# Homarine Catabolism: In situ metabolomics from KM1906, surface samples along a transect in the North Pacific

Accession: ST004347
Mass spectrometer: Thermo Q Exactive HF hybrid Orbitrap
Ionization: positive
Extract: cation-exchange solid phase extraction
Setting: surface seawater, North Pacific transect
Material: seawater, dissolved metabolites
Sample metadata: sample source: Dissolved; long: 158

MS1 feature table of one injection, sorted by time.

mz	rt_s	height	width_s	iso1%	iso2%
143.082	525	2.8e4	19	-	-
144.081	525	2.6e4	15	-	-
708.512	525	1.8e4	20	-	-
153.077	525	1.8e4	58	-	-
141.125	525	1.7e4	10	-	-
90.056	525	1.6e4	28	-	-
85.051	526	7.0e4	7	-	-
96.056	526	5.9e4	10	-	-
149.094	526	5.1e4	18	-	-
120.056	526	4.7e4	13	-	-
137.057	526	4.1e4	9	-	-
123.056	526	3.3e4	19	-	-
86.097	526	3.2e4	13	-	-
159.022	526	3.0e4	7	-	-
107.061	526	2.8e4	13	-	-
106.066	526	2.1e4	21	-	-
170.100	526	2.1e4	17	-	-
198.149	526	2.0e4	129	-	-
136.112	526	2.0e4	19	-	-
130.065	526	2.0e4	27	-	-
84.081	526	1.9e4	22	-	-
73.040	526	1.8e4	21	-	-
473.898	526	1.7e4	35	-	-
105.070	526	1.7e4	28	-	-
141.091	526	1.6e4	39	-	-
108.045	526	1.5e4	18	-	-
125.082	527	2.1e4	101	-	-
123.067	527	1.8e4	36	-	-
136.076	527	1.6e4	21	-	-
212.033	528	3.7e4	35	-	-
122.072	528	2.8e4	29	-	-
98.061	528	2.5e4	92	-	-
289.249	528	1.5e4	24	-	-
113.046	529	2.6e4	11	-	-
430.025	529	1.9e4	33	-	-
122.060	529	1.8e4	116	-	-
133.105	529	1.5e4	35	-	-
92.071	530	1.7e4	19	-	-
246.134	530	1.6e4	8	-	-
141.955	530	1.6e4	14	-	-
